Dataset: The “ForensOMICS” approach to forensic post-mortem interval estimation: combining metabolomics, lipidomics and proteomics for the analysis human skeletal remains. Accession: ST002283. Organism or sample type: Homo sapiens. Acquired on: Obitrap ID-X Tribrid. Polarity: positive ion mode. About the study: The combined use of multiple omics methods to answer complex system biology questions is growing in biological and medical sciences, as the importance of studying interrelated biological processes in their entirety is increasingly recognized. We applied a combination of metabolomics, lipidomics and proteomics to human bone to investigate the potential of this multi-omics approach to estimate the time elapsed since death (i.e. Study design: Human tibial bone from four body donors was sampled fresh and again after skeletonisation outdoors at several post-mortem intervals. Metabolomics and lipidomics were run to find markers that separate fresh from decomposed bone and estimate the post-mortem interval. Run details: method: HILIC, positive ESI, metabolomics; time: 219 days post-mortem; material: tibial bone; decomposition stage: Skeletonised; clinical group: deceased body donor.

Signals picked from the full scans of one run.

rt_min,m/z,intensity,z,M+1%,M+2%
2.56,217.154,4.0e4,-,-,-
2.56,255.133,4.0e4,-,-,-
2.56,255.094,4.0e4,-,-,-
2.56,596.711,3.8e4,-,-,-
2.56,641.537,3.7e4,-,-,-
2.56,213.123,3.5e4,-,-,-
2.58,602.441,1.3e5,-,-,-
2.58,814.574,1.3e5,-,-,-
2.58,858.099,1.3e5,-,-,-
2.58,843.580,1.2e5,2,64,-
2.58,734.519,1.2e5,-,-,-
2.58,727.023,1.1e5,-,-,-
2.58,821.568,1.1e5,-,-,-
2.58,616.957,1.1e5,-,-,-
2.58,568.398,1.0e5,-,-,-
2.58,949.720,1.0e5,-,-,-
2.58,141.138,1.0e5,-,-,-
2.58,553.723,8.3e4,3,137,-
2.58,817.642,7.1e4,-,-,-
2.58,708.510,7.1e4,-,-,-
2.58,651.455,6.6e4,-,-,-
2.58,569.068,6.1e4,-,-,-
2.58,923.636,5.9e4,-,-,-
2.58,521.771,5.8e4,-,-,-
2.58,921.689,5.7e4,-,-,-
2.58,195.148,5.6e4,-,-,-
2.58,866.095,5.5e4,-,-,-
2.58,627.434,5.3e4,-,-,-
2.58,380.337,5.1e4,-,-,-
2.58,525.042,5.1e4,-,-,-
2.58,175.122,4.9e4,-,-,-
2.58,713.008,4.8e4,-,-,-
2.58,319.135,4.8e4,-,-,-
2.58,793.062,4.7e4,-,-,-
2.58,186.221,4.7e4,-,-,-
2.58,760.461,4.6e4,-,-,-
2.58,815.075,4.5e4,-,-,-
2.58,804.487,4.5e4,-,-,-
2.58,167.106,4.4e4,-,-,-
2.58,298.139,4.3e4,-,-,-
2.58,483.407,3.8e4,-,-,-
2.58,946.150,3.8e4,-,-,-
2.58,375.347,3.7e4,-,-,-
2.58,342.212,3.6e4,-,-,-
2.58,651.788,3.4e4,-,-,-
2.58,209.164,3.2e4,-,-,-
2.58,376.321,2.8e4,-,-,-
2.59,135.055,3.2e4,-,-,-
2.60,253.079,3.6e4,-,-,-
2.60,228.195,3.2e4,-,-,-
2.61,123.055,7.2e4,-,-,-
2.61,627.101,4.5e4,-,-,-
2.61,581.701,3.8e4,-,-,-
2.61,130.086,3.2e4,-,-,-
2.61,151.086,3.0e4,-,-,-
2.61,223.117,3.0e4,-,-,-
2.61,228.231,2.9e4,-,-,-
2.62,171.087,3.7e4,-,-,-
2.62,642.110,3.0e4,-,-,-
2.63,124.039,3.8e4,-,-,-
2.63,558.917,3.3e4,-,-,-
2.64,536.402,6.2e4,-,-,-
2.64,644.456,4.4e4,-,-,-
2.64,822.571,3.8e4,-,-,-
2.64,129.138,3.4e4,-,-,-
2.65,173.459,1.5e5,-,-,-
2.65,267.131,6.5e4,-,-,-
2.65,666.129,4.2e4,-,-,-
2.65,637.113,4.1e4,-,-,-
2.65,376.321,2.9e4,-,-,-
2.65,688.482,2.7e4,-,-,-
2.66,420.404,3.3e4,-,-,-
2.67,302.174,5.2e4,-,-,-
2.70,204.122,1.3e5,-,-,-
2.70,239.175,8.3e4,-,-,-
2.70,215.048,5.5e4,-,-,-
2.70,612.759,4.0e4,-,-,-
2.70,680.804,3.2e4,-,-,-
2.72,888.109,2.8e4,-,-,-
2.73,879.610,8.4e4,-,-,-
2.73,778.545,6.9e4,-,-,-
2.73,122.043,5.3e4,-,-,-
2.73,327.381,3.6e4,-,-,-
2.73,349.183,3.2e4,-,-,-
2.73,716.435,3.0e4,-,-,-
2.74,170.096,1.1e5,-,-,-
2.74,598.084,5.2e4,-,-,-
2.75,154.061,3.4e4,-,-,-
2.76,690.493,1.3e5,-,-,-
2.76,134.071,7.1e4,-,-,-
2.76,445.287,6.1e4,2,50,-
2.76,146.100,5.5e4,-,-,-
2.76,401.763,4.6e4,-,-,-
2.76,624.955,4.5e4,-,-,-
2.76,564.070,4.0e4,-,-,-
2.76,519.041,3.9e4,-,-,-
2.76,902.626,3.5e4,-,-,-
2.76,950.723,3.1e4,-,-,-
2.76,600.467,3.1e4,-,-,-
2.76,684.201,2.9e4,-,-,-
2.76,130.162,2.7e4,-,-,-
2.77,857.597,1.5e5,1,67,-
2.77,138.054,7.1e4,-,-,-
2.77,533.841,4.5e4,-,-,-
2.77,436.399,3.9e4,-,-,-
2.78,816.638,2.1e5,-,-,-
2.78,572.430,2.0e5,-,-,-
2.78,860.664,1.9e5,-,-,-
2.78,652.410,1.7e5,1,24,-
2.78,992.743,1.5e5,1,61,-
2.78,799.555,1.5e5,-,-,-
2.78,778.044,1.5e5,1,20,-
2.78,728.586,1.5e5,1,52,-
2.78,668.480,1.4e5,-,-,-
2.78,491.875,1.4e5,-,-,-
2.78,721.505,1.3e5,-,-,-
2.78,684.560,1.2e5,-,-,-
2.78,682.997,1.1e5,-,-,-
2.78,880.111,1.1e5,-,-,-
2.78,453.784,1.1e5,-,-,-
2.78,744.581,1.1e5,-,-,-
2.78,660.984,1.0e5,-,-,-
2.78,555.352,1.0e5,-,-,-
2.78,638.971,9.8e4,-,-,-
2.78,696.436,9.6e4,1,39,-
2.78,905.694,9.5e4,1,41,-
2.78,596.508,9.5e4,-,-,-
2.78,468.388,9.3e4,-,-,-
2.78,920.685,9.3e4,-,-,-
2.78,577.867,8.7e4,-,-,-
2.78,964.711,8.6e4,1,42,-
2.78,371.227,8.3e4,-,-,-
2.78,166.097,7.7e4,-,-,-
2.78,740.462,7.6e4,-,-,-
2.78,844.584,7.0e4,-,-,-
2.78,646.969,6.8e4,-,-,-
2.78,865.594,6.3e4,-,-,-
2.78,614.482,6.0e4,-,-,-
2.78,345.231,6.0e4,-,-,-
2.78,568.477,6.0e4,-,-,-
2.78,848.513,5.8e4,-,-,-
2.78,789.610,5.7e4,-,-,-
2.78,464.430,5.6e4,-,-,-
2.78,554.392,5.6e4,-,-,-
2.78,556.440,5.5e4,-,-,-
2.78,127.058,5.5e4,-,-,-
2.78,612.425,5.0e4,-,-,-
2.78,877.662,5.0e4,-,-,-
2.78,602.943,4.8e4,-,-,-
2.78,924.138,4.8e4,2,71,-
2.78,300.155,4.7e4,-,-,-
2.78,328.232,4.3e4,-,-,-
2.78,467.802,4.3e4,-,-,-
2.78,672.409,4.3e4,-,-,-
2.78,936.565,4.0e4,-,-,-
2.78,701.558,4.0e4,-,-,-
2.78,350.326,3.9e4,-,-,-
2.78,261.159,3.9e4,-,-,-
2.78,392.373,3.8e4,-,-,-
2.78,489.815,3.8e4,-,-,-
2.78,423.776,3.8e4,-,-,-
2.78,784.488,3.8e4,-,-,-
2.78,422.383,3.7e4,-,-,-
2.78,700.426,3.6e4,-,-,-
2.78,862.670,3.6e4,-,-,-
2.78,201.138,3.4e4,-,-,-
2.78,553.485,3.4e4,-,-,-
2.78,290.207,3.2e4,-,-,-
2.78,430.264,3.1e4,-,-,-
2.78,661.486,3.1e4,-,-,-
2.78,527.434,3.0e4,-,-,-
2.78,584.472,3.0e4,-,-,-
2.78,968.163,3.0e4,-,-,-
2.78,357.347,2.9e4,-,-,-
2.78,788.476,2.9e4,-,-,-
2.78,204.138,2.8e4,-,-,-
2.79,340.165,2.8e4,-,-,-
2.81,156.138,5.6e4,-,-,-
2.81,735.021,3.6e4,-,-,-
2.81,259.164,3.3e4,-,-,-
2.82,464.372,1.0e5,-,-,-
2.82,533.339,9.5e4,-,-,-
2.82,103.086,8.4e4,-,-,-
2.82,668.982,4.5e4,-,-,-
2.82,880.612,4.4e4,-,-,-
2.82,340.259,4.4e4,-,-,-
2.82,181.133,3.9e4,-,-,-
2.82,558.916,3.5e4,-,-,-
2.82,477.368,3.4e4,-,-,-
2.82,140.053,3.2e4,-,-,-
2.82,385.379,3.2e4,-,-,-
2.82,420.404,3.0e4,-,-,-
2.82,666.389,2.9e4,-,-,-
2.83,550.919,4.1e4,-,-,-
2.85,465.376,3.2e4,-,-,-
2.85,887.608,3.1e4,-,-,-
2.86,220.117,1.9e5,1,12,-
2.86,139.122,9.2e4,-,-,-
2.86,511.828,5.0e4,-,-,-
2.86,251.175,3.2e4,-,-,-
